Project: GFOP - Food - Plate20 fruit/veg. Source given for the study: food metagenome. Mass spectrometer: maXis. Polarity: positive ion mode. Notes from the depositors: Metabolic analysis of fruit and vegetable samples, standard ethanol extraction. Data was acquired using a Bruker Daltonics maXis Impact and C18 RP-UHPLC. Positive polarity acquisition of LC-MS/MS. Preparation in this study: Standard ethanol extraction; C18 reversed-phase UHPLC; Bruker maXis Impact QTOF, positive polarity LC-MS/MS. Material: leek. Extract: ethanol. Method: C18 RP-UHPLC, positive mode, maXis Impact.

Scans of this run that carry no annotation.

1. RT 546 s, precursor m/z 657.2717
517.384,1;522.150,1
528.364,1;533.379,1
553.227,1;594.174,2
595.180,2;596.168,2
597.177,1;654.384,1
655.393,1;657.268,100

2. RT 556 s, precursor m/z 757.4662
137.059,20;183.040,5
184.073,62;231.174,9
249.185,19;277.180,100
278.183,16;295.191,6
337.274,9;351.217,9
613.447,97;614.450,42
615.449,9;631.454,7

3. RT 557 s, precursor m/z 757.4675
137.059,26;183.042,5
184.073,44;231.174,9
249.185,17;277.179,100
278.183,23;295.191,5
337.273,13;351.216,7
613.447,100;614.450,46
615.451,10;631.458,10

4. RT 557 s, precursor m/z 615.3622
109.098,5;137.059,5
148.997,50;155.104,9
359.110,5;443.250,7
467.379,18;468.372,8
489.356,100;490.357,30
491.371,10;507.369,19
612.053,5;615.367,72

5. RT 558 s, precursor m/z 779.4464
184.073,5;277.179,5
335.182,5;373.200,4
499.213,4;653.440,87
654.444,39;655.448,6
671.458,7;779.447,100

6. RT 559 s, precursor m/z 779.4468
148.998,7;184.074,8
277.179,4;317.169,7
373.202,8;653.440,100
654.440,43;655.451,12
671.451,9;779.446,100

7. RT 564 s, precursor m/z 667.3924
148.998,29;167.005,5
262.247,6;488.450,5
519.405,13;520.408,6
541.387,100;542.385,25
543.395,17;559.393,12
622.030,66;623.028,8
665.441,6;667.396,73

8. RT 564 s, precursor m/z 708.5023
519.402,7;708.504,100

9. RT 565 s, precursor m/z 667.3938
148.997,44;167.008,6
262.253,42;263.254,7
387.153,11;519.406,11
520.410,10;541.389,96
542.390,50;543.396,15
559.404,11;622.027,38
665.437,7;667.395,100

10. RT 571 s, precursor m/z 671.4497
148.996,3;335.182,25
336.188,6;337.273,3
391.209,15;392.214,7
497.418,4;542.389,3
547.399,2;575.508,5
668.398,8;669.399,4
669.453,2;671.449,100

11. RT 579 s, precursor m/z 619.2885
393.971,6;455.985,7
460.226,6;461.234,7
475.993,6;477.989,13
540.005,28;558.016,12
561.286,100;562.289,32
563.294,5;593.279,14
594.282,6;619.293,5

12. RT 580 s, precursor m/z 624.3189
561.288,22;562.291,10
621.309,100;622.312,57

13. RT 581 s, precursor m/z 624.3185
561.288,30;562.291,13
593.279,5;621.310,100
622.313,66

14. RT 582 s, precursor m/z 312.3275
88.076,4;102.090,6
208.097,4;223.111,5
237.121,19;244.133,5
312.327,100

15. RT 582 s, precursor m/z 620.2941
460.227,6;461.235,7
533.258,6;561.288,100
562.291,35;563.294,6
593.280,16;594.283,5

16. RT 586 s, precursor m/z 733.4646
137.059,15;183.042,5
231.173,10;249.185,17
277.180,85;278.183,15
295.189,4;313.275,14
351.215,10;589.447,100
590.449,35;591.454,8
607.460,8

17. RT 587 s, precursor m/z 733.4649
137.059,25;183.042,6
231.175,9;249.184,21
277.180,100;278.182,17
295.190,4;313.274,14
351.218,7;589.446,93
590.449,40;591.451,7
607.457,7

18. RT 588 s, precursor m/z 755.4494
184.073,75;277.180,6
317.172,4;335.183,8
373.197,4;499.206,5
629.439,100;630.443,40
631.450,7;647.449,8
755.448,99

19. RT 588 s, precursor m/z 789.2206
184.074,6;561.290,15
562.290,5;599.504,6
600.505,5;621.223,5
621.308,100;622.310,48
623.316,6;664.631,6

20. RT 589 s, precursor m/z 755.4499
184.074,75;277.181,6
317.173,6;335.184,6
373.203,5;629.440,100
630.442,39;631.446,9
647.448,7;755.448,88

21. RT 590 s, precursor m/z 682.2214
280.263,9;494.151,10
496.152,9;520.134,36
521.136,12;522.135,24
523.137,9;622.200,100
623.202,34;624.199,49
625.199,21;664.619,14
665.621,9;682.213,20

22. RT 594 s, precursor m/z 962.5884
335.258,1;337.274,1
681.346,6;682.348,2
683.357,5;684.371,1
962.591,100

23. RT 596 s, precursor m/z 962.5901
335.259,1;337.272,1
681.345,6;682.346,2
683.359,5;684.363,2
799.537,1;962.590,100

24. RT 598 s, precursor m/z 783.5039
184.073,100;185.075,8
195.002,4;505.283,4
599.500,7;783.502,39

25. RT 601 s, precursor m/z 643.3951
148.997,33;261.222,8
289.249,7;335.259,11
363.289,9;387.156,9
495.403,13;517.387,100
518.391,40;519.401,9
535.396,10;623.498,7
641.515,54;643.394,79

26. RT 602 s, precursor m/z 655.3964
148.997,27;399.153,8
443.247,4;507.403,10
508.407,4;529.388,100
530.391,25;531.389,8
547.402,9;655.398,62

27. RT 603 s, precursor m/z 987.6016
335.266,3;681.352,5
709.375,3;987.603,100

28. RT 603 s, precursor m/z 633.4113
149.132,16;183.043,6
195.139,6;239.238,6
269.178,5;313.274,7
507.403,100;508.408,35
509.409,13

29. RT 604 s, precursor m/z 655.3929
148.997,30;399.146,5
461.269,5;529.386,100
530.392,43;531.397,6
547.408,5;655.395,78

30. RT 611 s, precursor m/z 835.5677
135.117,4;147.118,5
161.130,5;259.205,9
261.223,26;262.226,6
333.243,5;335.259,100
336.261,24;337.274,9
595.471,12;596.477,4
613.483,28;614.487,11

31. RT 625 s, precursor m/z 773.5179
184.073,12;249.181,4
277.179,22;337.277,5
495.291,11;519.299,14
599.500,7;613.445,22
614.444,6;645.479,6
651.457,6;770.472,14
771.484,6;773.517,100

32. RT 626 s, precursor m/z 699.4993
121.097,9;183.041,15
203.052,11;261.220,11
263.233,11;313.273,13
337.270,10;347.260,9
571.476,10;573.488,100
574.490,40;575.504,33
576.506,13;599.506,18

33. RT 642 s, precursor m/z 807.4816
148.995,4;363.217,5
527.238,5;681.470,100
682.472,32;683.476,7
699.479,7;807.477,81

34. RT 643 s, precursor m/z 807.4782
277.177,4;363.214,7
439.216,4;681.471,96
682.475,49;683.477,9
699.488,7;807.477,100

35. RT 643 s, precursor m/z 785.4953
137.059,18;231.173,9
249.185,20;277.179,95
278.181,18;335.258,9
341.306,13;597.488,20
599.504,14;613.447,100
614.450,47;615.449,10
659.489,22;660.493,10

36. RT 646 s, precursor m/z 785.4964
137.059,19;231.173,12
249.186,14;277.179,100
278.183,18;351.216,9
597.484,26;598.488,13
599.502,11;613.448,88
614.446,38;615.450,10
659.490,21;660.493,13

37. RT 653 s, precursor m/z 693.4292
80.946,21;82.945,5
190.903,9;203.057,5
569.419,9;570.424,11
595.471,11;597.476,8
635.369,7;635.465,100
636.465,44;637.464,7

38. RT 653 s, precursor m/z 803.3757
635.463,100;636.468,48
637.470,9;681.469,18
682.469,5;801.550,6

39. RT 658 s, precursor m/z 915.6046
148.996,8;314.283,2
597.504,2;619.466,6
620.476,6;621.495,2
659.361,6;660.367,3
745.476,19;746.484,12
747.490,8;748.520,2
767.445,1;915.601,100

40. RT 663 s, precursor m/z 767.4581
170.980,5;194.999,10
323.196,8;325.208,10
465.239,4;467.252,7
487.223,7;489.231,7
597.493,8;598.488,6
643.457,16;644.460,5
661.436,3;767.458,100

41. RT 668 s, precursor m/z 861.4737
190.903,1;270.984,1
283.017,2;583.253,4
605.239,5;606.241,2
861.478,100

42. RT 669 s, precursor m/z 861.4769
283.021,2;583.252,7
605.238,5;606.238,2
637.479,2;638.480,1
639.494,1;803.573,2
804.562,2;859.629,1
861.477,100

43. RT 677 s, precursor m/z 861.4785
270.984,1;283.022,1
583.255,6;584.258,3
605.236,5;606.249,2
639.508,1;803.569,1
804.568,1;859.477,1
861.478,100

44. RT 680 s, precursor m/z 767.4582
120.967,6;148.994,8
194.997,8;325.208,12
467.256,10;487.223,7
489.229,6;597.490,7
600.520,5;643.452,25
644.466,9;764.483,5
765.528,6;767.459,100

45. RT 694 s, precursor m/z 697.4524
80.949,21;82.946,8
158.961,7;597.473,7
639.495,100;640.500,44
641.498,5;695.437,6

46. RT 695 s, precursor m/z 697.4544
80.948,32;82.945,15
359.253,6;639.494,100
640.503,31;641.494,8

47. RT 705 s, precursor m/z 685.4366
685.437,100

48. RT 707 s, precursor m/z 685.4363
685.436,100

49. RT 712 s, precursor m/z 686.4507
80.948,6;158.959,8
481.814,5;671.126,6
671.783,7;686.452,100

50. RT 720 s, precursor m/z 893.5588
539.241,100;540.243,40
541.248,7;615.258,27
616.261,10;893.556,39

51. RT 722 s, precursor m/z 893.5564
539.242,100;540.244,37
541.246,7;583.233,5
615.258,30;616.261,13
893.558,49

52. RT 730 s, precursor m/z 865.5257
533.255,32;534.259,7
592.268,23;593.275,68
594.280,26;595.282,5
863.489,7;865.524,100

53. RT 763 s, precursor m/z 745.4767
148.996,23;170.980,5
301.212,11;325.208,4
443.256,3;465.228,3
467.253,11;468.253,4
489.232,8;599.486,3
619.472,4;621.479,6
743.462,8;745.477,100

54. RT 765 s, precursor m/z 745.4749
148.997,13;301.212,6
325.212,5;465.236,4
467.255,10;489.233,7
490.242,5;599.514,3
600.501,3;617.514,3
620.480,3;621.481,5
743.457,6;745.474,100

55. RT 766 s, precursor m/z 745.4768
148.996,16;170.974,4
301.216,7;326.212,4
465.232,5;467.252,8
489.238,9;599.500,4
619.479,4;620.476,3
621.483,6;622.491,3
743.462,7;745.478,100

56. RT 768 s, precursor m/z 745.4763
148.996,18;170.979,7
226.948,2;301.213,5
325.216,4;465.238,4
467.255,7;489.239,6
599.509,5;619.466,4
621.484,9;622.491,4
743.457,9;745.475,100

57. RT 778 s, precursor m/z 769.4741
170.979,3;195.005,6
226.949,6;323.197,3
325.160,3;325.213,14
326.212,3;467.252,11
468.256,3;489.232,9
490.240,4;767.461,7
769.474,100

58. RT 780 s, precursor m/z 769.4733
158.963,3;170.978,4
195.002,5;211.006,2
226.950,4;325.212,7
326.213,3;433.203,2
467.254,5;489.241,12
767.464,12;769.474,100
